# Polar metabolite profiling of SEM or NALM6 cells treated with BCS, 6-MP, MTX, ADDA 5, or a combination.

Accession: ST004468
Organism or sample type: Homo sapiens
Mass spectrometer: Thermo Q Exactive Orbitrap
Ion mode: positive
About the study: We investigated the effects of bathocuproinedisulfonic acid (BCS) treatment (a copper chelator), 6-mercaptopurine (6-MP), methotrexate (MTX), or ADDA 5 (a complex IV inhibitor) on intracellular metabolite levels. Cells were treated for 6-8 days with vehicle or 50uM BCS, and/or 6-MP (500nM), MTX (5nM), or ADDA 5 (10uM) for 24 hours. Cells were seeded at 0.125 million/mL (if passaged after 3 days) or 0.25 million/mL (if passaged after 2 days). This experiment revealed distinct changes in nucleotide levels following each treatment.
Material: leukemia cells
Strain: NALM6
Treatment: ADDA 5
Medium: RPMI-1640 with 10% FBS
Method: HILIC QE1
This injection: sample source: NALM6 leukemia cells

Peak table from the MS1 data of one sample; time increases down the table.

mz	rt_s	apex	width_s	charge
244.088	174	1.6e5	105	-
299.073	174	1.5e5	29	-
281.113	174	1.5e5	11	-
521.196	174	1.5e5	45	-
528.037	174	1.5e5	21	-
385.048	174	1.5e5	14	-
720.551	174	1.5e5	21	-
452.246	174	1.4e5	21	-
422.977	174	1.3e5	29	-
442.912	174	1.2e5	16	-
503.230	174	1.2e5	14	-
309.226	174	1.1e5	18	-
140.070	174	1.0e5	13	-
234.133	174	9.5e4	10	-
166.050	174	9.3e4	21	-
474.009	175	6.1e5	34	-
232.081	175	6.1e5	14	-
167.092	175	5.2e5	22	-
283.078	175	2.8e5	59	-
160.042	175	1.3e5	29	-
193.060	175	1.3e5	75	-
89.071	175	1.2e5	29	-
237.086	175	1.0e5	21	-
209.102	175	1.0e5	29	-
244.154	175	8.5e4	16	-
227.102	177	2.4e5	40	-
107.060	177	1.8e5	27	-
90.055	177	1.6e5	14	-
326.105	177	1.5e5	42	-
382.069	177	1.4e5	21	-
896.847	177	1.4e5	10	-
165.048	177	1.2e5	10	-
124.039	177	1.2e5	77	-
435.071	177	1.0e5	26	-
79.023	178	6.4e5	11	-
120.065	178	5.2e5	21	-
279.058	178	3.1e5	16	-
905.892	178	2.6e5	22	-
342.027	178	2.1e5	11	-
120.044	178	1.9e5	123	-
272.999	178	1.6e5	37	-
148.096	178	1.6e5	6	-
668.971	178	1.4e5	41	-
216.086	178	1.2e5	22	-
152.081	178	1.2e5	19	-
907.888	178	1.1e5	8	-
111.066	180	5.4e5	18	-
875.918	180	4.6e5	21	1
124.124	180	3.9e5	19	-
847.906	180	2.7e5	21	-
129.075	180	2.4e5	8	-
309.126	180	2.0e5	46	-
440.942	180	1.7e5	14	-
194.044	180	1.3e5	24	-
358.046	180	9.5e4	8	-
202.180	182	2.6e5	34	-
178.108	182	2.5e5	86	-
166.108	182	2.5e5	91	-
523.954	182	1.4e5	27	-
139.050	183	4.8e5	29	-
316.066	183	2.9e5	18	-
257.112	183	2.2e5	30	-
179.081	183	2.2e5	46	-
421.334	183	1.6e5	63	-
377.145	183	1.3e5	14	-
297.107	183	1.2e5	21	-
87.055	183	1.2e5	13	-
214.090	183	1.2e5	56	-
211.053	183	1.2e5	123	-
369.002	183	1.2e5	38	-
610.042	183	1.1e5	16	-
121.039	185	4.7e5	19	-
874.923	185	4.3e5	22	-
411.944	185	2.3e5	45	-
848.901	185	1.9e5	16	-
213.098	185	1.2e5	59	-
846.904	186	6.1e5	22	-
445.952	186	5.0e5	37	-
446.009	186	3.5e5	45	-
445.935	186	1.9e5	35	-
126.066	186	1.8e5	64	-
184.096	186	1.5e5	65	-
246.099	186	1.1e5	35	-
213.086	188	6.0e5	51	-
202.107	188	3.5e5	56	-
303.070	188	2.7e5	18	-
147.076	188	1.9e5	16	-
177.065	188	1.8e5	88	-
412.936	188	1.7e5	41	-
475.011	188	1.3e5	41	-
487.004	188	1.3e5	24	-
200.091	188	1.2e5	32	-
836.913	188	1.2e5	14	-
473.048	188	1.2e5	19	-
416.263	188	1.1e5	19	-
111.493	188	1.0e5	41	-
309.227	188	9.7e4	18	-
841.948	190	5.1e5	38	-
449.967	190	3.4e5	40	-
267.083	190	2.7e5	107	-
121.076	190	2.4e5	14	-
139.086	190	2.1e5	10	-
843.946	190	1.8e5	27	-
73.076	190	1.7e5	38	-
222.097	190	1.5e5	11	-
202.016	190	1.3e5	32	-
200.164	190	9.6e4	30	-
154.061	190	9.2e4	16	-
126.055	191	2.9e5	22	-
227.048	191	2.8e5	86	-
186.089	191	1.8e5	13	-
354.119	193	2.3e5	73	-
146.117	193	1.9e5	14	-
120.068	193	1.4e5	13	-
259.088	193	9.9e4	8	-
151.097	193	9.4e4	8	-
245.095	194	5.4e5	40	-
381.170	194	2.2e5	115	-
451.042	194	1.7e5	14	-
227.084	194	1.7e5	45	-
290.086	194	1.6e5	29	-
393.289	194	1.0e5	11	-
368.167	194	9.6e4	21	-
278.120	194	7.5e4	6	-
101.034	196	1.9e5	54	-
438.060	196	1.8e5	40	-
150.026	196	1.4e5	51	-
359.108	196	1.3e5	21	-
169.060	196	9.4e4	27	-
136.087	198	1.4e5	29	-
225.032	198	1.0e5	59	-
84.064	198	8.7e4	24	-
153.077	199	6.3e5	14	-
124.050	199	3.7e5	16	-
150.055	199	2.8e5	24	-
196.060	199	2.1e5	45	-
396.961	199	1.1e5	40	-
237.163	199	1.1e5	70	-
242.066	199	1.0e5	33	-
196.006	199	7.8e4	19	-
139.074	201	6.1e5	14	-
163.097	201	5.0e5	6	-
126.093	201	3.5e5	22	-
156.076	201	3.0e5	16	-
403.118	201	2.8e5	91	-
113.075	201	2.1e5	10	-
199.026	201	1.9e5	17	-
163.050	201	1.8e5	120	-
428.951	201	1.3e5	30	-
134.060	201	1.3e5	11	-
100.039	201	1.2e5	19	-
190.097	201	1.2e5	24	-
140.016	201	1.1e5	11	-
420.318	201	1.0e5	119	-
415.172	201	1.0e5	41	-
456.034	201	8.2e4	11	-
360.362	201	8.0e4	18	-
144.065	202	3.7e5	22	-
150.076	202	1.7e5	19	-
113.066	202	1.5e5	10	-
328.175	202	1.0e5	37	-
172.141	202	9.7e4	17	-
160.060	202	9.6e4	13	-
171.076	204	5.6e5	19	-
114.068	204	3.3e5	11	-
235.007	204	2.6e5	14	-
362.157	204	2.1e5	144	-
198.185	204	1.2e5	152	-
147.055	204	1.1e5	22	-
225.086	204	1.1e5	14	-
606.486	204	1.0e5	11	-
572.027	204	1.0e5	16	-
164.143	204	9.5e4	88	-
332.330	206	5.8e5	37	1
186.076	206	5.1e5	19	-
127.086	206	3.9e5	16	-
113.066	206	2.9e5	13	-
252.107	206	2.7e5	16	-
113.067	206	2.7e5	5	-
181.990	206	2.0e5	67	-
842.951	206	2.0e5	32	-
255.098	206	1.5e5	27	-
170.092	206	1.4e5	27	-
174.127	206	1.1e5	234	-
200.055	206	1.1e5	11	-
435.938	206	1.0e5	33	-
234.097	206	8.7e4	25	-
445.726	206	8.0e4	17	-
164.055	207	1.9e5	13	-
316.041	207	1.7e5	43	-
394.015	207	1.6e5	53	-
215.139	207	1.4e5	49	-
106.050	207	1.2e5	11	-
403.005	207	9.6e4	41	-
445.926	207	9.5e4	10	-
113.023	209	1.6e5	19	-
816.930	210	5.9e5	94	1
324.017	210	4.7e5	17	-
262.091	210	1.8e5	19	-
299.073	210	9.2e4	81	-
315.118	210	8.8e4	14	-
272.076	210	8.5e4	21	-
342.027	212	5.9e5	14	-
359.054	212	2.7e5	17	-
270.096	212	2.2e5	16	-
124.051	212	2.2e5	14	-
306.006	212	1.3e5	17	-
404.121	212	1.1e5	21	-
414.042	212	8.0e4	17	-
196.006	212	6.9e4	8	-
239.175	213	1.7e5	17	-
218.138	213	1.6e5	21	-
287.123	213	9.2e4	30	-
241.154	215	4.4e5	22	-
260.076	215	1.5e5	57	-
285.053	215	9.8e4	14	-
156.011	215	8.2e4	17	-
160.060	218	7.8e4	11	-
112.087	220	3.9e5	11	-
241.063	220	3.7e5	14	-
540.037	220	2.7e5	32	-
225.069	220	2.2e5	25	-
110.071	220	1.7e5	22	-
142.061	220	1.4e5	14	-
151.097	220	1.2e5	17	-
87.055	220	9.3e4	30	-
303.070	221	2.7e5	21	-
286.091	221	2.0e5	40	-
157.097	221	1.5e5	21	-
290.123	221	1.3e5	16	-
150.112	221	1.3e5	29	-
133.079	221	8.3e4	29	-
84.509	221	7.4e4	27	-
97.076	223	2.1e5	13	-
73.076	223	1.8e5	25	-
152.081	223	1.1e5	30	-
869.942	223	7.5e4	32	-
382.069	223	6.5e4	11	-
140.081	225	5.8e5	14	-
294.054	225	3.1e5	11	-
309.064	225	2.7e5	27	-
209.055	225	1.6e5	70	-
471.027	225	1.5e5	21	-
229.154	225	1.4e5	24	-
170.092	225	1.3e5	21	-
197.103	225	1.2e5	43	-
165.113	225	1.2e5	32	-
267.043	225	1.1e5	10	-
298.049	225	9.9e4	75	-
569.009	225	9.5e4	64	-
248.076	225	8.4e4	16	-
181.108	225	7.6e4	14	-
104.070	226	4.9e5	24	-
136.067	226	2.4e5	14	-
178.072	226	1.6e5	17	-
147.011	226	1.4e5	19	-
365.025	226	8.6e4	22	-
288.071	226	8.4e4	19	-
157.133	226	8.3e4	24	-
111.081	228	4.8e5	25	-
155.045	228	2.2e5	35	-
150.127	228	1.7e5	121	-
138.091	228	1.3e5	43	-
84.064	228	7.9e4	32	-
287.087	228	7.6e4	43	-
146.117	229	3.8e5	21	-
245.112	229	3.3e5	32	-
136.056	229	3.0e5	14	-
119.035	229	2.7e5	13	-
187.071	229	1.4e5	19	-
144.080	229	1.3e5	24	-
149.059	229	1.1e5	27	-
185.055	229	1.1e5	38	-
604.056	229	1.0e5	19	-
154.061	229	8.8e4	88	-
181.060	229	8.4e4	38	-
354.151	229	8.3e4	21	-
270.242	229	7.7e4	84	-
191.027	229	7.6e4	8	-
320.999	229	7.5e4	16	-
174.106	229	7.3e4	11	-
124.096	231	3.0e5	14	-
152.107	231	1.7e5	29	-
259.092	231	1.7e5	18	-
126.087	231	1.2e5	11	-
176.105	231	1.2e5	11	-
171.102	231	9.1e4	22	-
136.104	231	8.8e4	10	-
284.069	233	6.2e5	68	-
242.030	233	4.9e5	60	-
118.065	233	2.9e5	33	-
424.026	233	2.6e5	78	-
243.023	233	2.4e5	60	-
103.054	233	1.7e5	24	-
282.054	233	1.7e5	75	-
349.978	233	1.6e5	51	-
479.031	233	1.2e5	21	-
257.022	233	1.2e5	35	-
407.000	233	1.1e5	56	-
348.994	233	1.0e5	22	-
196.006	233	9.5e4	70	-
565.998	233	8.3e4	17	-
162.055	233	8.0e4	60	-
326.105	233	7.2e4	57	-
368.424	233	6.7e4	8	-
114.066	234	4.4e5	24	-
124.098	234	1.6e5	29	-
158.089	234	1.5e5	24	-
241.081	234	1.4e5	30	-
124.072	234	9.2e4	13	-
427.166	234	8.8e4	53	-
538.193	234	6.7e4	25	-
169.060	236	8.9e4	22	-
354.336	236	7.2e4	57	-
128.101	237	6.3e5	25	-
180.065	237	5.3e5	24	-
121.084	237	5.0e5	27	-
127.039	237	1.3e5	21	-
190.071	237	1.3e5	41	-
285.072	237	9.4e4	14	-
418.007	237	8.4e4	25	-
213.098	237	7.4e4	51	-
90.546	237	5.5e4	8	-
156.065	239	4.9e5	24	-
791.966	239	1.4e5	25	-
336.325	239	1.2e5	120	-
114.072	239	9.2e4	22	-
136.086	239	8.8e4	14	-
243.060	239	8.6e4	16	-
269.112	239	7.5e4	13	-
90.547	239	5.0e4	13	-
433.330	241	9.5e4	141	-
404.121	241	6.0e4	24	-
393.289	242	8.7e4	19	-
124.093	244	5.4e5	6	-
124.095	244	3.6e5	10	-
124.123	244	3.3e5	22	-
452.021	244	1.6e5	49	-
165.065	244	1.5e5	22	-
354.227	244	9.0e4	16	-
271.115	244	7.4e4	14	-
360.237	244	7.3e4	14	-
175.148	244	6.9e4	38	-
814.629	244	6.0e4	13	-
446.180	244	5.6e4	13	-
455.032	245	5.6e5	68	-
82.052	245	4.1e5	16	-
124.050	245	3.6e5	13	-
377.984	245	3.1e5	33	-
124.076	245	3.0e5	10	-
139.073	245	2.9e5	8	-
395.971	245	2.9e5	10	-
184.060	245	2.3e5	21	-
220.081	245	1.7e5	45	-
166.049	245	1.3e5	27	-
382.015	245	9.0e4	16	-
120.055	245	5.8e4	6	-
253.116	247	2.5e5	18	-
401.984	247	2.5e5	27	-
435.938	247	8.7e4	35	-
270.315	248	1.7e5	40	-
341.043	248	1.7e5	18	-
108.044	248	1.1e5	22	-
178.159	248	1.1e5	89	-
355.004	248	1.0e5	14	-
113.023	248	8.2e4	8	-
194.117	248	6.0e4	13	-
453.016	250	1.1e5	37	-
442.036	250	1.1e5	95	-
330.336	250	8.3e4	48	-
272.076	250	7.6e4	13	-
215.139	250	7.5e4	21	-
170.081	250	6.6e4	18	-
113.107	250	6.2e4	18	-
155.056	252	1.7e5	19	-
149.063	252	1.7e5	32	-
161.044	252	1.1e5	10	-
90.108	252	6.6e4	11	-
186.095	253	8.8e4	33	-
136.087	253	6.1e4	14	-
183.076	255	2.5e5	22	-
338.341	255	1.6e5	103	-
133.079	255	7.9e4	16	-
293.041	255	5.7e4	14	-
214.090	255	5.7e4	33	-
157.060	256	3.2e5	59	-
382.999	256	2.3e5	78	-
346.978	256	1.9e5	56	-
274.091	256	1.6e5	29	-
544.031	256	1.4e5	29	-
414.043	256	1.1e5	19	-
548.228	256	8.3e4	53	-
302.989	256	8.2e4	35	-
316.041	256	7.8e4	16	-
396.162	256	7.1e4	13	-
205.070	256	6.7e4	13	-
261.067	256	6.2e4	16	-
258.097	256	5.9e4	11	-
391.166	256	5.3e4	27	-
73.076	258	8.4e4	30	-
